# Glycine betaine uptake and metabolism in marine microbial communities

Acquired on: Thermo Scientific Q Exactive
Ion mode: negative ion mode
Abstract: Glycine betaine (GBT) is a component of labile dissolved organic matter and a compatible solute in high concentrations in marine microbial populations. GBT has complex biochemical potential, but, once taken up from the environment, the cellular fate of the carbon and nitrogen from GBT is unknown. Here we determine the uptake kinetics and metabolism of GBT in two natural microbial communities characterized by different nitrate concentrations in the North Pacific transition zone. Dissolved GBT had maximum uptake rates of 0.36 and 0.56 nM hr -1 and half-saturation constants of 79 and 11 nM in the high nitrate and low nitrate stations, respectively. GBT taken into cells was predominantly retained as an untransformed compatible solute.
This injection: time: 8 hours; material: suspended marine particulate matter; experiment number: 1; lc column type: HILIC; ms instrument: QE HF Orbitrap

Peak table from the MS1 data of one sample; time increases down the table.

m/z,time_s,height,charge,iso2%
60.9563,717,3.4e5,-,-
61.0041,717,2.8e5,-,-
214.0479,718,4.1e5,-,-
112.9979,718,2.1e5,-,-
98.9655,718,1.8e5,-,-
129.0180,718,1.1e5,-,-
72.0078,719,1.9e5,-,-
560.8753,719,1.9e5,-,-
162.0662,719,1.7e5,-,-
132.0290,720,2.1e5,-,-
172.9759,720,1.0e5,-,-
60.8694,721,6.3e5,-,-
157.0112,722,1.4e5,-,-
199.1695,722,1.0e5,-,-
61.9980,723,2.9e5,-,-
88.0027,723,2.0e5,-,-
105.9346,723,1.4e5,-,-
256.2357,723,1.0e5,-,-
146.0711,723,9.5e4,-,-
100.0392,724,1.3e5,-,-
61.0357,725,3.8e5,-,-
73.0282,727,2.8e5,-,-
145.0130,727,2.0e5,-,-
80.9154,727,1.1e5,-,-
147.0287,728,5.7e5,-,-
77.0533,728,3.3e5,-,-
156.9419,728,2.4e5,-,-
171.0151,729,7.2e5,-,-
272.9240,729,1.0e5,-,-
237.1240,729,1.1e5,-,-
61.0037,730,7.9e5,-,-
159.0666,730,2.4e5,-,-
189.0773,731,1.3e5,-,-
101.0231,732,1.7e5,-,-
238.9482,733,2.0e5,-,-
60.9570,735,2.8e5,-,-
222.9142,735,1.1e5,-,-
181.0134,737,2.7e5,-,-
215.0736,737,1.8e5,-,-
172.9759,737,1.7e5,-,-
103.9977,737,1.6e5,-,-
171.0055,738,2.2e5,-,-
138.0186,738,1.8e5,-,-
61.0269,739,3.6e5,-,-
175.0614,740,1.3e5,-,-
100.0027,740,9.4e4,-,-
61.1145,741,9.0e5,-,-
80.0104,741,2.0e5,-,-
206.9517,742,1.0e5,-,-
100.9843,742,3.6e5,-,-
128.0341,742,1.1e5,-,-
105.9346,743,1.1e5,-,-
123.9008,744,2.2e5,-,-
280.9053,745,1.6e5,-,-
61.0173,746,8.1e5,-,-
61.0268,746,3.0e5,-,-
216.0885,746,8.1e4,-,-
61.0360,747,2.3e5,-,-
215.0736,747,1.7e5,-,-
136.0505,749,2.0e5,-,-
115.0388,749,1.6e5,-,-
147.0665,749,1.3e5,-,-
121.0283,750,6.5e5,-,-
96.9761,750,1.5e5,-,-
89.0231,750,1.1e5,-,-
560.8759,751,8.5e4,-,-
214.9332,752,1.1e5,-,-
172.9572,753,1.5e5,-,-
351.0407,753,1.5e5,-,-
117.0181,753,1.5e5,-,-
188.9536,753,1.3e5,-,-
60.8694,754,7.2e5,-,-
101.0343,754,1.0e5,-,-
210.0588,756,1.7e5,-,-
61.0359,757,3.0e5,-,-
85.0282,758,1.1e5,-,-
103.0024,759,5.1e5,-,-
157.0113,759,1.4e5,-,-
177.0772,759,1.2e5,-,-
61.0367,761,1.9e5,-,-
375.1309,761,1.9e5,-,-
75.9933,762,3.0e5,-,-
61.0037,762,2.7e5,-,-
416.1448,762,2.1e5,-,-
375.1184,762,1.5e5,-,-
133.0131,763,8.1e5,-,-
138.0186,763,1.3e5,-,-
61.0175,764,3.3e5,-,-
65.0132,765,4.8e5,-,-
138.0661,765,2.2e5,-,-
175.0616,765,2.2e5,-,-
107.0239,765,2.0e5,-,-
93.0081,765,9.6e4,-,-
352.1458,766,5.9e5,-,-
61.0269,766,4.1e5,-,-
227.8307,766,2.2e5,-,-
213.0724,766,1.8e5,-,-
100.0391,766,1.6e5,-,-
72.0078,766,1.5e5,-,-
198.0778,766,1.4e5,-,-
60.9570,768,3.0e5,-,-
88.0027,768,1.7e5,-,-
60.8694,770,6.4e5,-,-
129.0909,770,1.4e5,-,-
135.9440,770,1.3e5,-,-
61.0024,771,6.5e5,-,-
188.9535,771,1.8e5,-,-
61.0174,772,3.4e5,-,-
84.0078,775,2.5e5,-,-
61.0046,776,2.6e5,-,-
100.0028,776,1.3e5,-,-
172.9759,777,2.2e5,-,-
206.9518,777,1.7e5,-,-
133.0589,777,1.5e5,-,-
415.1455,779,1.6e5,-,-
145.0509,780,8.3e5,-,-
148.0505,780,6.5e5,-,-
163.0615,780,6.2e5,-,-
136.0505,780,5.5e5,-,-
92.0241,780,5.2e5,-,-
157.0509,780,5.1e5,-,-
171.0666,780,4.8e5,-,-
159.0666,780,3.8e5,-,-
61.0269,780,3.4e5,-,-
116.0242,780,1.6e5,-,-
110.0429,780,1.3e5,-,-
190.9743,780,1.2e5,-,-
214.0801,781,1.8e5,-,-
93.0081,781,1.6e5,-,-
132.9832,782,3.2e5,-,-
180.9572,782,3.1e5,-,-
213.0725,782,1.5e5,-,-
152.0457,782,1.1e5,-,-
68.0129,784,6.5e5,-,-
61.0357,784,4.4e5,-,-
111.0551,784,3.8e5,-,-
147.0666,784,3.0e5,-,-
149.0458,784,2.0e5,-,-
238.9483,785,2.0e5,-,-
120.0555,786,6.6e5,-,-
121.0507,786,5.5e5,-,-
186.0777,786,4.5e5,-,-
133.0508,786,4.5e5,-,-
175.0617,786,3.8e5,-,-
162.0663,786,3.3e5,-,-
172.0620,786,2.8e5,-,-
187.0617,786,2.5e5,-,-
189.0773,786,2.5e5,-,-
198.0778,786,2.4e5,-,-
183.0668,786,2.3e5,-,-
202.0728,786,2.3e5,-,-
173.0459,786,2.2e5,-,-
144.0556,786,2.1e5,-,-
173.0824,786,1.9e5,-,-
210.0781,786,1.9e5,-,-
190.0727,786,1.9e5,-,-
161.0458,786,1.6e5,-,-
201.0775,786,1.6e5,-,-
135.0552,786,1.5e5,-,-
165.0772,786,1.4e5,-,-
203.0931,786,1.4e5,-,-
137.0345,786,1.2e5,-,-
131.0352,787,6.3e5,-,-
105.0445,787,5.0e5,-,-
118.0398,787,4.5e5,-,-
130.0399,787,4.3e5,-,-
90.0085,787,3.0e5,-,-
76.9901,787,2.6e5,-,-
177.0773,787,2.6e5,-,-
61.0044,787,2.5e5,-,-
60.9785,787,2.2e5,-,-
93.0081,787,1.6e5,-,-
246.9296,788,2.4e5,-,-
146.0713,788,1.5e5,-,-
61.0088,788,1.3e5,-,-
108.0554,788,1.0e5,-,-
256.9106,788,1.0e5,-,-
60.8694,789,7.3e5,-,-
108.0190,789,1.8e5,-,-
171.9904,790,3.7e5,-,-
272.9242,790,1.2e5,-,-
301.6726,792,9.1e4,-,-
113.0344,792,1.1e5,-,-
63.9994,793,1.8e5,-,-
85.0283,793,1.1e5,-,-
214.9332,793,9.4e4,-,-
105.9347,794,1.5e5,-,-
205.1592,795,1.8e5,-,-
60.8694,797,6.7e5,-,-
60.9785,797,2.1e5,-,-
123.9009,797,1.8e5,-,-
117.0181,797,9.7e4,-,-
61.0044,798,3.1e5,-,-
61.0266,798,2.3e5,-,-
148.9608,799,2.6e5,-,-
206.9518,799,1.4e5,-,-
96.0555,799,1.1e5,-,-
72.0078,801,1.8e5,-,-
98.9656,801,1.3e5,-,-
145.0509,803,9.6e5,-,-
